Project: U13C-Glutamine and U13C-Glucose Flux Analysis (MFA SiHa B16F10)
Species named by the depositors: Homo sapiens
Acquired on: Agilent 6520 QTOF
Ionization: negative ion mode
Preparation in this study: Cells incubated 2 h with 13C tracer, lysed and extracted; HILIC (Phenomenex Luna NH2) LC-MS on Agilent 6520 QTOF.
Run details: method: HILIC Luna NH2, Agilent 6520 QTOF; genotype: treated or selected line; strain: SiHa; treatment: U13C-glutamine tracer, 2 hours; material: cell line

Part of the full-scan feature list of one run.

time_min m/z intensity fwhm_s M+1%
22.83 519.849 7.9e3 358 -
22.94 441.872 6.4e3 356 -
23.03 439.876 7.6e3 357 -
23.04 518.849 1.8e4 358 -
23.08 272.881 4.0e3 9 -
23.11 622.823 3.7e3 262 -
23.21 380.905 6.0e3 358 -
23.26 194.924 5.5e3 7 -
23.28 440.872 1.6e4 361 -
23.33 194.935 5.4e3 20 -
23.33 413.861 4.6e3 68 -
23.33 700.798 3.6e3 305 -
23.43 500.839 1.1e4 361 -
23.49 760.767 3.7e3 326 61
23.53 257.925 5.6e3 365 -
23.58 580.814 5.5e3 344 -
23.61 517.852 8.8e3 358 -
23.61 353.858 3.6e3 173 -
23.64 214.914 4.5e3 171 -
23.68 577.819 7.3e3 340 -
23.73 413.859 5.4e3 21 -
23.74 520.848 5.4e3 343 31
23.84 214.913 4.2e3 17 -
23.86 258.921 2.1e4 368 -
23.88 578.816 1.6e4 386 -
23.91 335.902 2.7e4 365 -
23.93 579.816 7.2e3 377 -
23.98 318.888 7.7e3 362 -
23.98 682.790 4.4e3 322 -
24.11 413.858 4.9e3 21 -
24.16 194.927 5.4e3 14 -
24.33 336.899 1.1e5 365 24
24.34 638.783 5.9e3 341 -
24.44 399.863 4.0e3 366 -
24.68 413.859 5.2e3 33 -
24.79 476.840 1.5e4 365 -
25.09 194.933 5.3e3 10 -
25.29 194.929 5.2e3 15 -
25.31 194.932 5.3e3 10 -
25.39 339.897 3.7e3 365 -
25.48 186.974 4.8e3 384 -
25.73 457.832 7.0e3 364 -
25.74 194.931 5.4e3 32 -
25.79 455.835 5.0e3 362 -
25.94 413.856 5.4e3 72 -
25.98 656.793 6.4e3 336 -
25.98 194.938 4.9e3 9 -
26.06 477.840 4.4e3 349 -
26.16 137.937 4.1e3 275 -
26.23 413.854 4.6e3 4 -
26.26 474.842 5.2e4 364 -
26.33 473.846 1.3e4 366 -
26.38 533.812 5.5e3 361 -
26.39 413.875 4.8e3 7 -
26.43 534.809 2.1e4 364 -
26.43 413.826 4.5e3 7 -
26.48 194.929 4.8e3 9 -
26.48 259.922 4.0e3 126 -
26.49 194.933 4.9e3 7 -
26.54 596.817 4.2e3 267 -
26.56 536.807 7.7e3 364 -
26.58 398.863 1.7e4 367 -
26.58 458.830 5.7e3 364 -
26.58 657.792 3.5e3 339 -
26.59 338.897 2.0e4 366 -
26.61 456.832 1.9e4 375 -
26.63 413.875 5.1e3 8 -
26.64 395.869 1.7e4 367 -
26.64 535.809 9.1e3 361 -
26.64 552.818 7.6e3 317 42
26.64 415.874 5.9e3 366 -
26.66 396.865 7.4e4 366 29
26.66 156.946 1.2e4 412 -
26.68 475.842 1.9e4 371 -
26.68 416.873 4.5e3 366 -
26.71 414.874 1.8e4 366 -
26.71 155.947 1.5e4 425 -
26.71 594.776 5.6e3 211 -
26.71 612.786 3.7e3 220 -
26.74 412.825 1.5e4 375 32
26.76 214.914 6.2e3 234 -
26.76 276.880 3.7e3 163 -
26.78 174.956 2.0e4 404 -
26.78 430.835 1.1e4 225 -
26.79 370.869 2.9e4 196 -
26.79 312.899 6.9e3 277 17
26.79 312.986 3.5e3 220 -
26.81 311.902 7.5e3 230 -
26.81 372.867 6.6e3 181 -
26.83 232.925 7.6e4 294 -
26.83 173.958 2.4e4 414 -
26.83 293.891 1.8e4 241 -
26.83 294.890 1.5e4 239 -
26.84 172.958 2.2e5 413 -
26.84 292.892 9.2e4 231 -
26.84 136.937 3.6e4 410 -
26.84 352.858 2.5e4 219 28
26.84 274.881 1.4e4 369 -
26.84 233.925 1.2e4 282 -
26.84 371.868 7.9e3 176 -
26.84 490.802 6.8e3 189 -
26.84 196.905 4.1e3 199 -
26.84 431.835 3.5e3 196 -
26.86 154.948 1.5e5 419 -
26.86 310.902 3.4e4 240 -
26.88 234.922 1.0e4 392 -
27.11 235.182 1.1e4 18 -
27.13 236.177 3.5e3 13 -
27.18 271.102 5.4e4 19 18
27.18 59.016 3.2e4 18 3
27.18 289.058 2.6e4 19 24
27.18 93.036 2.3e4 17 7
27.19 211.080 4.2e4 18 18
27.23 433.294 3.5e3 72 -
27.27 227.202 1.2e4 19 17
27.32 265.149 4.9e4 20 15
27.39 285.099 2.9e4 20 24
27.41 255.234 4.5e3 22 21
27.42 345.117 7.0e3 21 29
27.56 283.265 7.0e3 21 25
27.69 543.100 1.1e4 26 -
27.71 467.168 4.9e3 16 -
27.72 359.118 5.3e3 21 36
27.74 544.101 5.1e3 28 54
27.77 405.156 1.5e5 22 31
27.77 465.170 3.4e4 23 35
27.77 441.133 2.8e4 21 32
27.89 263.005 1.3e4 233 17
28.04 518.849 3.8e3 173 -
28.07 398.863 7.5e3 149 -
28.12 479.175 8.4e3 25 40
28.16 440.873 3.7e3 159 -
28.17 456.832 8.2e3 157 -
28.26 473.845 5.2e3 144 -
28.29 475.842 7.8e3 169 -
28.32 286.912 5.6e3 246 -
28.51 476.840 6.2e3 160 -
28.59 331.268 2.9e4 47 27
28.62 391.289 2.9e4 47 -
28.62 601.233 4.7e3 41 -
28.69 392.291 8.1e3 48 32
28.71 600.234 1.0e4 38 -
28.72 409.244 5.9e3 46 38
28.74 635.208 5.6e3 34 52
28.77 599.232 2.0e4 38 -
28.92 210.926 3.6e3 114 -
29.06 286.913 4.8e3 10 -
29.54 389.309 2.1e4 66 32
29.61 745.557 8.5e3 96 -
29.61 329.288 7.4e3 68 29
29.76 744.554 1.8e4 98 -
30.14 870.622 4.0e3 75 -
30.27 844.606 4.0e3 89 -
30.64 873.671 4.6e3 128 54
30.64 210.927 3.7e3 55 -
30.67 871.681 5.0e3 120 -
31.42 846.626 6.3e3 142 -
31.61 848.609 5.9e3 120 -
31.72 847.633 3.8e3 134 -
32.32 247.043 3.8e3 154 -
